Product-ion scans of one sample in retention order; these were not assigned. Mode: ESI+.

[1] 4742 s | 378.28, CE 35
| m/z | rel. int. |
|---|---|
| 361.143 | 999 |
| 360.247 | 796 |
| 342.836 | 582 |
| 195.225 | 211 |
| 329.328 | 209 |
| 296.865 | 208 |
| 320.334 | 206 |
| 369.262 | 204 |
| 137.076 | 189 |
| 292.210 | 146 |
| 333.081 | 145 |
| 155.126 | 140 |
| 144.978 | 138 |
| 135.033 | 137 |
| 345.874 | 117 |
| 348.401 | 111 |
| 258.964 | 105 |
| 369.895 | 103 |
| 264.185 | 100 |
| 165.122 | 95 |
| 172.796 | 92 |
| 192.831 | 92 |
| 177.211 | 85 |
| 211.058 | 83 |
| 304.091 | 78 |
| 319.153 | 73 |
| 351.298 | 70 |
| 269.234 | 69 |
| 216.984 | 67 |
| 335.161 | 65 |
| 268.319 | 59 |
| 288.794 | 57 |
| 233.210 | 52 |
| 249.928 | 52 |
| 356.123 | 52 |
| 277.189 | 45 |

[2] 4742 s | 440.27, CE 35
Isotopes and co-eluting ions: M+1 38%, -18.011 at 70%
| m/z | rel. int. |
|---|---|
| 422.245 | 999 |
| 423.301 | 184 |
| 404.330 | 153 |
| 409.089 | 146 |
| 383.381 | 145 |
| 170.000 | 140 |
| 294.926 | 138 |
| 399.260 | 105 |
| 356.793 | 91 |
| 215.246 | 80 |
| 245.158 | 80 |
| 350.147 | 79 |
| 395.448 | 77 |
| 283.207 | 77 |
| 378.062 | 74 |
| 191.200 | 72 |
| 325.390 | 67 |
| 282.294 | 64 |
| 391.446 | 60 |
| 137.096 | 56 |
| 402.044 | 54 |
| 152.883 | 54 |
| 281.303 | 48 |
| 130.942 | 45 |
| 387.051 | 43 |
| 384.233 | 42 |
| 284.825 | 40 |
| 394.369 | 40 |
| 385.062 | 39 |
| 284.166 | 35 |
| 320.279 | 31 |
| 337.353 | 31 |

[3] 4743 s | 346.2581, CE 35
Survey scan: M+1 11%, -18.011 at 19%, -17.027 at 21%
| m/z | rel. int. |
|---|---|
| 328.313 | 999 |
| 297.189 | 553 |
| 293.266 | 472 |
| 190.952 | 425 |
| 275.259 | 407 |
| 329.174 | 343 |
| 327.153 | 306 |
| 311.050 | 237 |
| 151.092 | 172 |
| 179.082 | 166 |
| 135.040 | 109 |
| 315.029 | 108 |
| 279.132 | 106 |
| 239.104 | 92 |
| 211.188 | 86 |
| 310.147 | 85 |
| 169.187 | 77 |
| 237.258 | 77 |
| 149.087 | 70 |
| 294.976 | 69 |
| 214.879 | 67 |
| 337.861 | 64 |
| 193.036 | 64 |
| 167.055 | 59 |
| 304.875 | 57 |
| 251.153 | 56 |
| 286.279 | 51 |
| 242.039 | 51 |
| 214.228 | 51 |
| 257.068 | 50 |
| 263.870 | 50 |
| 301.360 | 48 |
| 227.167 | 45 |
| 271.200 | 45 |
| 137.043 | 38 |
| 280.854 | 37 |

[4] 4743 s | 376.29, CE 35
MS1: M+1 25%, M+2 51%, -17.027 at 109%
| m/z | rel. int. |
|---|---|
| 341.330 | 999 |
| 359.428 | 451 |
| 327.211 | 413 |
| 335.059 | 238 |
| 239.165 | 181 |
| 191.092 | 179 |
| 333.175 | 174 |
| 213.118 | 162 |
| 164.983 | 154 |
| 259.312 | 139 |
| 331.397 | 138 |
| 274.857 | 103 |
| 309.010 | 92 |
| 223.122 | 89 |
| 174.202 | 85 |
| 260.135 | 78 |
| 326.139 | 77 |
| 357.106 | 73 |
| 214.900 | 72 |
| 366.749 | 68 |
| 230.089 | 66 |
| 298.875 | 64 |
| 184.823 | 54 |
| 153.081 | 53 |
| 136.870 | 43 |
| 253.040 | 41 |
| 164.212 | 36 |
| 237.138 | 36 |
| 345.092 | 34 |
| 195.099 | 31 |
| 146.871 | 31 |

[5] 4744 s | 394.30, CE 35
| m/z | rel. int. |
|---|---|
| 377.088 | 999 |
| 359.344 | 214 |
| 329.718 | 175 |
| 341.397 | 172 |
| 335.873 | 77 |
| 282.249 | 69 |

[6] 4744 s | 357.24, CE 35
| m/z | rel. int. |
|---|---|
| 339.324 | 999 |
| 279.122 | 173 |
| 321.279 | 100 |
| 209.152 | 36 |
| 264.885 | 36 |
| 299.216 | 32 |
| 325.184 | 31 |

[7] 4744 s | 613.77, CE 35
| m/z | rel. int. |
|---|---|
| 596.284 | 999 |
| 595.520 | 792 |
| 493.411 | 499 |
| 570.977 | 459 |
| 532.229 | 380 |
| 575.206 | 298 |
| 541.941 | 297 |
| 583.954 | 231 |
| 245.005 | 195 |
| 557.181 | 193 |
| 322.242 | 192 |
| 561.188 | 178 |
| 465.011 | 152 |
| 515.115 | 126 |
| 567.349 | 119 |
| 410.903 | 77 |
| 305.141 | 77 |
| 353.387 | 57 |

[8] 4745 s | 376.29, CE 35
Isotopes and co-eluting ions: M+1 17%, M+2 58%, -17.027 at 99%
| m/z | rel. int. |
|---|---|
| 341.336 | 999 |
| 359.122 | 949 |
| 358.338 | 932 |
| 327.027 | 722 |
| 364.809 | 307 |
| 184.833 | 288 |
| 340.408 | 210 |
| 151.172 | 189 |
| 344.889 | 189 |
| 239.086 | 164 |
| 277.136 | 152 |
| 242.854 | 148 |
| 250.074 | 141 |
| 137.126 | 138 |
| 134.981 | 127 |
| 334.797 | 127 |
| 242.156 | 119 |
| 302.306 | 106 |
| 224.954 | 103 |
| 309.289 | 99 |
| 109.131 | 92 |
| 124.997 | 88 |
| 330.088 | 87 |
| 249.033 | 83 |
| 207.965 | 73 |
| 163.063 | 72 |
| 258.104 | 71 |
| 201.203 | 64 |
| 301.153 | 62 |
| 328.023 | 60 |
| 141.135 | 59 |
| 296.860 | 54 |
| 142.826 | 54 |
| 197.185 | 52 |
| 267.243 | 51 |
| 132.901 | 51 |

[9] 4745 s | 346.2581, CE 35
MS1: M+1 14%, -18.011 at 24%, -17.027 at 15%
| m/z | rel. int. |
|---|---|
| 328.228 | 999 |
| 293.270 | 490 |
| 190.995 | 489 |
| 310.114 | 470 |
| 329.047 | 427 |
| 165.114 | 199 |
| 275.208 | 190 |
| 197.133 | 165 |
| 231.069 | 129 |
| 311.087 | 127 |
| 181.010 | 109 |
| 207.119 | 107 |
| 235.258 | 102 |
| 122.900 | 101 |
| 324.183 | 98 |
| 141.115 | 97 |
| 131.098 | 92 |
| 153.121 | 90 |
| 252.830 | 90 |
| 170.947 | 84 |
| 304.159 | 80 |
| 297.166 | 78 |
| 241.235 | 71 |
| 251.096 | 70 |
| 223.243 | 70 |
| 237.061 | 55 |
| 155.127 | 55 |
| 149.158 | 54 |
| 265.180 | 53 |
| 139.169 | 51 |
| 209.985 | 50 |
| 193.177 | 49 |
| 337.964 | 49 |
| 233.038 | 49 |
| 205.031 | 46 |
| 214.969 | 42 |

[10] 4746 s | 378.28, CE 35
| m/z | rel. int. |
|---|---|
| 360.915 | 999 |
| 360.068 | 831 |
| 337.283 | 185 |
| 334.176 | 183 |
| 141.163 | 165 |
| 133.061 | 164 |
| 328.843 | 148 |
| 211.251 | 133 |
| 273.304 | 117 |
| 294.067 | 106 |
| 137.095 | 90 |
| 186.101 | 85 |
| 303.743 | 83 |
| 290.108 | 78 |
| 144.965 | 68 |
| 173.218 | 67 |
| 155.088 | 62 |
| 211.999 | 62 |
| 219.271 | 46 |
| 223.025 | 40 |

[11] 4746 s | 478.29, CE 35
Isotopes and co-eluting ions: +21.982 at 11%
| m/z | rel. int. |
|---|---|
| 337.277 | 999 |
| 460.153 | 57 |

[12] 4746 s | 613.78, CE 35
| m/z | rel. int. |
|---|---|
| 596.268 | 999 |
| 595.493 | 706 |
| 605.936 | 309 |
| 572.385 | 205 |
| 606.706 | 174 |
| 399.479 | 127 |
| 273.105 | 119 |
| 394.385 | 116 |
| 599.984 | 114 |
| 425.416 | 112 |
| 525.458 | 108 |
| 578.318 | 107 |
| 323.022 | 95 |
| 433.168 | 92 |
| 597.378 | 82 |
| 556.910 | 79 |
| 265.002 | 68 |
| 580.496 | 63 |
| 537.212 | 59 |
| 560.805 | 54 |
| 484.943 | 51 |
| 508.445 | 49 |
| 464.337 | 48 |
| 419.289 | 48 |
| 526.439 | 37 |
| 527.528 | 34 |
| 413.720 | 32 |

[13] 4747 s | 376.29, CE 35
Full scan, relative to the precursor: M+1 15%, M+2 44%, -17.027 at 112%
| m/z | rel. int. |
|---|---|
| 341.305 | 999 |
| 359.221 | 645 |
| 358.428 | 507 |
| 327.028 | 481 |
| 344.935 | 317 |
| 305.192 | 267 |
| 340.399 | 232 |
| 331.405 | 204 |
| 299.095 | 201 |
| 150.937 | 144 |
| 333.324 | 128 |
| 322.999 | 127 |
| 291.189 | 117 |
| 140.854 | 114 |
| 213.194 | 109 |
| 243.073 | 105 |
| 297.001 | 99 |
| 192.979 | 97 |
| 208.209 | 96 |
| 175.186 | 85 |
| 273.215 | 80 |
| 172.013 | 70 |
| 290.268 | 69 |
| 309.156 | 67 |
| 239.111 | 66 |
| 167.024 | 56 |
| 196.953 | 52 |
| 249.287 | 52 |
| 194.820 | 51 |
| 265.273 | 46 |
| 173.196 | 46 |
| 348.004 | 46 |
| 247.259 | 35 |
| 201.096 | 34 |

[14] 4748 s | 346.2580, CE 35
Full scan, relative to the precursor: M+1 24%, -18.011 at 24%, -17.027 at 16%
| m/z | rel. int. |
|---|---|
| 328.361 | 999 |
| 190.943 | 480 |
| 275.242 | 274 |
| 329.191 | 269 |
| 297.054 | 226 |
| 310.135 | 189 |
| 211.154 | 153 |
| 235.196 | 138 |
| 293.320 | 128 |
| 311.193 | 120 |
| 139.021 | 96 |
| 207.258 | 90 |
| 199.084 | 84 |
| 202.991 | 73 |
| 225.076 | 69 |
| 135.164 | 66 |
| 193.055 | 61 |
| 315.294 | 61 |
| 169.095 | 59 |
| 133.119 | 58 |
| 317.794 | 56 |
| 222.876 | 54 |
| 279.335 | 49 |
| 229.094 | 49 |
| 218.748 | 40 |
| 301.317 | 38 |
| 295.085 | 37 |
| 288.332 | 37 |
| 179.120 | 37 |
| 120.996 | 35 |
| 164.986 | 34 |
| 283.334 | 32 |
| 148.992 | 32 |
| 221.115 | 32 |

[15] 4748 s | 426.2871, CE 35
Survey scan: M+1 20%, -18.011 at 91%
| m/z | rel. int. |
|---|---|
| 408.204 | 999 |
| 417.400 | 331 |
| 409.244 | 302 |
| 181.035 | 211 |
| 251.196 | 168 |
| 284.229 | 148 |
| 366.317 | 130 |
| 139.095 | 123 |
| 390.286 | 102 |
| 281.342 | 89 |
| 151.003 | 86 |
| 315.226 | 85 |
| 352.277 | 83 |
| 370.327 | 81 |
| 384.795 | 76 |
| 373.272 | 75 |
| 381.113 | 73 |
| 364.229 | 67 |
| 214.233 | 60 |
| 239.167 | 59 |
| 180.056 | 55 |
| 299.301 | 53 |
| 368.363 | 44 |
| 383.443 | 41 |
| 276.057 | 41 |
| 265.038 | 36 |
| 412.149 | 35 |

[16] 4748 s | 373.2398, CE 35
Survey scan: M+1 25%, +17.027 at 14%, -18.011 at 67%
| m/z | rel. int. |
|---|---|
| 355.248 | 999 |
| 279.032 | 189 |
| 281.164 | 160 |
| 337.673 | 101 |
| 187.158 | 73 |
| 229.055 | 69 |
| 325.138 | 64 |
| 211.094 | 64 |
| 243.177 | 51 |
| 311.216 | 49 |
| 339.146 | 49 |
| 327.211 | 48 |
| 319.346 | 46 |
| 269.183 | 34 |
| 265.206 | 34 |
| 295.762 | 31 |

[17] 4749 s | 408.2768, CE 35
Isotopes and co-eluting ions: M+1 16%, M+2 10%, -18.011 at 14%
| m/z | rel. int. |
|---|---|
| 390.440 | 999 |
| 359.147 | 326 |
| 337.207 | 242 |
| 391.244 | 204 |
| 213.228 | 199 |
| 241.125 | 195 |
| 197.231 | 161 |
| 373.229 | 146 |
| 314.378 | 133 |
| 203.009 | 106 |
| 299.223 | 105 |
| 366.669 | 98 |
| 217.035 | 89 |
| 363.357 | 84 |
| 243.060 | 74 |
| 357.858 | 67 |
| 223.258 | 65 |
| 367.393 | 64 |
| 161.112 | 63 |
| 140.910 | 51 |
| 257.167 | 51 |
| 290.035 | 44 |
| 221.122 | 42 |
| 265.270 | 40 |
| 377.217 | 38 |
| 295.068 | 36 |
| 336.232 | 33 |
| 273.248 | 31 |
| 332.408 | 31 |

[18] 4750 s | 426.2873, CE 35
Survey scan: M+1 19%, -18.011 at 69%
| m/z | rel. int. |
|---|---|
| 408.059 | 999 |
| 390.949 | 431 |
| 408.968 | 268 |
| 366.198 | 181 |
| 321.005 | 171 |
| 381.354 | 148 |
| 382.059 | 97 |
| 374.221 | 75 |
| 222.989 | 65 |
| 380.699 | 60 |
| 139.042 | 54 |
| 356.309 | 41 |
| 411.167 | 39 |
| 395.692 | 38 |
| 281.168 | 31 |

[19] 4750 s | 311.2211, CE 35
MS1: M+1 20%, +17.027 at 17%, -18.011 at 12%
| m/z | rel. int. |
|---|---|
| 293.262 | 999 |
| 275.203 | 213 |
| 225.061 | 41 |
| 211.034 | 36 |
| 253.191 | 35 |

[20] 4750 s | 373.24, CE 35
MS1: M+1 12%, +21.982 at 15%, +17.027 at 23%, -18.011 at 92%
| m/z | rel. int. |
|---|---|
| 283.349 | 999 |
| 355.266 | 597 |
| 279.252 | 128 |
| 281.209 | 65 |
| 337.368 | 55 |
| 187.052 | 54 |
| 364.125 | 45 |
| 317.258 | 44 |
| 160.976 | 36 |
| 244.160 | 35 |
| 251.163 | 35 |
| 355.963 | 31 |
| 172.961 | 31 |

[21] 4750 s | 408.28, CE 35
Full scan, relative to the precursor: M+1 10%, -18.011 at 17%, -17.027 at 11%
| m/z | rel. int. |
|---|---|
| 390.161 | 999 |
| 391.174 | 205 |
| 199.075 | 139 |
| 267.321 | 115 |
| 341.326 | 115 |
| 243.183 | 101 |
| 225.065 | 96 |
| 362.273 | 86 |
| 275.232 | 60 |
| 366.938 | 54 |
| 359.108 | 54 |
| 346.388 | 48 |
| 377.205 | 48 |
| 397.097 | 44 |
| 349.171 | 38 |
| 355.001 | 33 |
| 240.020 | 32 |

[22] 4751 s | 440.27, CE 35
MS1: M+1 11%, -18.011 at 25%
| m/z | rel. int. |
|---|---|
| 394.198 | 999 |
| 307.252 | 524 |
| 253.127 | 372 |
| 157.157 | 371 |
| 399.334 | 323 |
| 168.929 | 183 |
| 403.786 | 155 |
| 371.374 | 128 |

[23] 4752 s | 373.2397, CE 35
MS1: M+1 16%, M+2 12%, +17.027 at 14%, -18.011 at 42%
| m/z | rel. int. |
|---|---|
| 355.216 | 999 |
| 284.252 | 364 |
| 281.349 | 130 |
| 265.183 | 124 |
| 337.310 | 121 |
| 339.401 | 117 |
| 210.904 | 116 |
| 175.224 | 102 |
| 223.074 | 90 |
| 172.874 | 85 |
| 363.959 | 71 |
| 229.019 | 51 |
| 313.020 | 47 |
| 299.285 | 45 |
| 177.149 | 44 |
| 256.192 | 42 |
| 304.885 | 38 |
| 201.174 | 34 |
| 243.278 | 34 |
| 185.078 | 33 |
| 289.984 | 31 |
| 272.261 | 31 |

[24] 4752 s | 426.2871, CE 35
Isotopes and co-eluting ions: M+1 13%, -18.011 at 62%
| m/z | rel. int. |
|---|---|
| 407.678 | 999 |
| 409.163 | 771 |
| 408.370 | 649 |
| 380.384 | 622 |
| 416.680 | 481 |
| 391.433 | 340 |
| 368.063 | 302 |
| 411.492 | 296 |
| 366.327 | 235 |
| 259.119 | 235 |
| 215.101 | 215 |
| 280.179 | 210 |
| 245.215 | 207 |
| 330.285 | 205 |
| 283.025 | 175 |
| 362.046 | 135 |
| 373.223 | 128 |
| 140.945 | 115 |
| 336.348 | 89 |

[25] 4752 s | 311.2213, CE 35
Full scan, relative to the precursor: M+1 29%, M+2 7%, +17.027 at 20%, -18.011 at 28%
| m/z | rel. int. |
|---|---|
| 293.161 | 999 |
| 275.270 | 247 |
| 253.147 | 112 |
| 251.148 | 40 |
| 154.907 | 31 |

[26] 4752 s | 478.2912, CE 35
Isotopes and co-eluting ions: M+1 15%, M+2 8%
| m/z | rel. int. |
|---|---|
| 337.326 | 999 |
| 460.226 | 84 |

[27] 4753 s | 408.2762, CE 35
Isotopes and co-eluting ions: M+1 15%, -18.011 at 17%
| m/z | rel. int. |
|---|---|
| 390.010 | 999 |
| 390.651 | 698 |
| 341.264 | 535 |
| 132.910 | 256 |
| 391.415 | 220 |
| 281.341 | 219 |
| 370.121 | 217 |
| 359.025 | 216 |
| 355.162 | 200 |
| 373.143 | 184 |
| 264.956 | 164 |
| 287.244 | 153 |
| 313.255 | 151 |
| 372.104 | 151 |
| 136.126 | 132 |
| 125.036 | 78 |
| 227.090 | 76 |
| 170.988 | 70 |
| 239.256 | 70 |
| 241.189 | 66 |
| 345.935 | 65 |
| 259.085 | 58 |
| 267.212 | 57 |
| 295.775 | 54 |
| 327.392 | 53 |
| 337.315 | 50 |
| 217.201 | 48 |
| 377.008 | 45 |
| 299.321 | 40 |
| 273.113 | 40 |
| 187.213 | 40 |
| 309.292 | 35 |
| 367.346 | 31 |
| 230.880 | 31 |
| 308.045 | 31 |

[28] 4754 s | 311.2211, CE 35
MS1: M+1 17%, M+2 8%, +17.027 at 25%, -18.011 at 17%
| m/z | rel. int. |
|---|---|
| 293.140 | 999 |
| 275.190 | 203 |
| 253.145 | 51 |
| 211.150 | 51 |
| 225.253 | 38 |

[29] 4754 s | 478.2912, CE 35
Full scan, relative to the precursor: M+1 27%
| m/z | rel. int. |
|---|---|
| 337.316 | 999 |
| 460.165 | 93 |

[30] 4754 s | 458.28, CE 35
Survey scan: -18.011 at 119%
| m/z | rel. int. |
|---|---|
| 440.286 | 999 |
| 409.284 | 667 |
| 412.065 | 489 |
| 427.320 | 277 |
| 426.111 | 272 |
| 414.241 | 245 |
| 330.260 | 183 |
| 395.286 | 176 |
| 376.216 | 171 |
| 441.351 | 170 |
| 417.338 | 156 |
| 422.317 | 148 |
| 398.842 | 147 |
| 430.455 | 147 |
| 391.380 | 126 |
| 412.672 | 102 |
| 171.198 | 90 |
| 371.016 | 89 |
| 204.990 | 74 |
| 357.365 | 67 |
| 328.331 | 58 |
| 340.176 | 55 |
| 341.335 | 47 |
| 423.235 | 38 |
| 261.136 | 38 |
| 303.846 | 33 |
| 256.088 | 30 |
| 270.065 | 30 |

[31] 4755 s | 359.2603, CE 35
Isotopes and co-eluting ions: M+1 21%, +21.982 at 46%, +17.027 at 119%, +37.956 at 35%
| m/z | rel. int. |
|---|---|
| 342.284 | 999 |
| 343.144 | 336 |
| 275.320 | 272 |
| 293.325 | 245 |
| 266.252 | 125 |
| 178.914 | 112 |
| 235.009 | 102 |
| 252.179 | 97 |
| 154.962 | 93 |
| 319.233 | 82 |
| 311.311 | 78 |
| 316.316 | 76 |
| 209.026 | 68 |
| 265.101 | 66 |
| 198.892 | 63 |
| 296.964 | 62 |
| 177.063 | 57 |
| 289.231 | 56 |
| 217.211 | 55 |
| 191.051 | 53 |
| 215.241 | 52 |
| 145.171 | 52 |
| 248.156 | 51 |
| 183.075 | 51 |
| 146.952 | 46 |
| 257.270 | 45 |
| 211.012 | 44 |
| 329.145 | 41 |
| 167.001 | 39 |
| 195.120 | 39 |
| 271.245 | 38 |
| 123.130 | 36 |
| 150.906 | 36 |
| 309.118 | 31 |
| 148.987 | 31 |

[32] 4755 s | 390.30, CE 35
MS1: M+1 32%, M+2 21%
| m/z | rel. int. |
|---|---|
| 341.332 | 999 |
| 359.255 | 109 |
| 355.313 | 58 |
| 372.333 | 48 |
| 190.915 | 46 |
| 372.995 | 37 |
| 323.284 | 36 |

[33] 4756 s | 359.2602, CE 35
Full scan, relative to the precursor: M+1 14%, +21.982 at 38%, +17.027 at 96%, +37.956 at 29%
| m/z | rel. int. |
|---|---|
| 341.291 | 999 |
| 251.265 | 281 |
| 315.325 | 63 |
| 313.152 | 46 |
| 323.275 | 34 |
| 233.224 | 34 |

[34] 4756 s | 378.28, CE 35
| m/z | rel. int. |
|---|---|
| 360.279 | 999 |
| 361.235 | 589 |
| 289.001 | 385 |
| 216.208 | 239 |
| 329.139 | 234 |
| 155.037 | 198 |
| 342.746 | 193 |
| 287.030 | 90 |
| 338.085 | 88 |
| 333.186 | 88 |
| 152.986 | 86 |
| 142.961 | 81 |
| 337.024 | 77 |
| 346.897 | 71 |
| 278.003 | 69 |
| 295.250 | 66 |
| 194.941 | 66 |
| 332.167 | 64 |
| 140.905 | 59 |
| 136.900 | 58 |
| 139.120 | 57 |
| 213.269 | 57 |
| 168.892 | 42 |
| 133.050 | 42 |
| 216.831 | 40 |
| 313.308 | 40 |
| 323.219 | 38 |
| 116.948 | 38 |
| 264.174 | 38 |
| 207.180 | 36 |
| 311.018 | 33 |
| 158.942 | 31 |

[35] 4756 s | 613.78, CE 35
| m/z | rel. int. |
|---|---|
| 595.381 | 999 |
| 596.185 | 982 |
| 484.000 | 326 |
| 433.460 | 260 |
| 577.361 | 234 |
| 492.098 | 220 |
| 506.309 | 158 |
| 552.005 | 148 |
| 293.077 | 135 |
| 358.014 | 97 |
| 493.015 | 97 |
| 529.405 | 78 |
| 428.350 | 74 |
| 549.324 | 71 |
| 499.578 | 68 |
| 550.490 | 60 |
| 596.806 | 58 |
| 365.403 | 37 |
| 541.140 | 37 |
| 352.064 | 34 |

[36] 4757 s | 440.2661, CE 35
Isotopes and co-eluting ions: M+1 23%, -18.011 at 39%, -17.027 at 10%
| m/z | rel. int. |
|---|---|
| 422.113 | 999 |
| 423.215 | 994 |
| 405.023 | 860 |
| 344.357 | 574 |
| 199.138 | 528 |
| 367.790 | 528 |
| 260.994 | 430 |
| 365.367 | 368 |
| 271.229 | 356 |
| 373.134 | 327 |
| 303.280 | 308 |
| 262.770 | 280 |
| 369.292 | 235 |
| 127.148 | 216 |
| 387.471 | 204 |
| 391.172 | 186 |
| 394.099 | 178 |
| 230.207 | 156 |
| 283.091 | 145 |
| 148.994 | 129 |
| 338.343 | 126 |
| 363.293 | 104 |
| 395.342 | 96 |

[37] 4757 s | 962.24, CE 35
| m/z | rel. int. |
|---|---|
| 942.112 | 999 |
| 882.174 | 691 |
| 934.219 | 624 |
| 826.206 | 543 |
| 686.286 | 461 |
| 561.209 | 403 |
| 944.001 | 355 |
| 771.942 | 242 |
| 831.605 | 239 |
| 782.377 | 238 |
| 774.195 | 228 |
| 845.687 | 225 |
| 865.903 | 143 |
| 370.719 | 128 |
| 385.064 | 101 |

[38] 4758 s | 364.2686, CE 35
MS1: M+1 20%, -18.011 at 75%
| m/z | rel. int. |
|---|---|
| 346.223 | 999 |
| 347.181 | 889 |
| 305.173 | 627 |
| 273.254 | 169 |
| 121.036 | 141 |
| 280.342 | 137 |
| 306.152 | 123 |
| 315.216 | 122 |
| 164.918 | 114 |
| 225.073 | 113 |
| 253.128 | 109 |
| 249.267 | 108 |
| 184.180 | 103 |
| 332.886 | 102 |
| 235.110 | 97 |
| 355.963 | 97 |
| 180.864 | 89 |
| 251.173 | 85 |
| 245.223 | 84 |
| 125.078 | 80 |
| 176.989 | 77 |
| 193.240 | 77 |
| 297.034 | 76 |
| 237.042 | 71 |
| 109.114 | 71 |
| 227.238 | 70 |
| 157.001 | 67 |
| 277.228 | 67 |
| 200.087 | 67 |
| 275.215 | 56 |
| 204.962 | 53 |
| 274.130 | 53 |
| 252.123 | 50 |
| 321.210 | 50 |
| 269.862 | 32 |
| 262.962 | 32 |

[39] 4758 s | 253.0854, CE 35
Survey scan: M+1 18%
| m/z | rel. int. |
|---|---|
| 151.033 | 999 |
| 235.201 | 785 |
| 217.128 | 413 |
| 238.204 | 268 |
| 225.143 | 172 |
| 197.058 | 165 |
| 152.004 | 151 |
| 211.223 | 150 |
| 195.217 | 101 |
| 179.046 | 100 |
| 183.232 | 70 |
| 161.135 | 68 |
| 224.218 | 67 |
| 111.041 | 65 |
| 154.873 | 62 |
| 109.073 | 61 |
| 184.979 | 58 |
| 191.168 | 52 |
| 132.140 | 42 |
| 207.246 | 41 |
| 128.897 | 39 |
| 104.973 | 32 |

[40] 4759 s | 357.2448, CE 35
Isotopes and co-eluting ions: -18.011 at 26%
| m/z | rel. int. |
|---|---|
| 341.273 | 999 |
| 251.237 | 202 |
| 323.278 | 62 |

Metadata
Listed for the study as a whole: food metagenome, blank sample
Mass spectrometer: LTQ-FT (Thermo Fisher Scientific)
This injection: organism: food metagenome; food: Yogurt
Project: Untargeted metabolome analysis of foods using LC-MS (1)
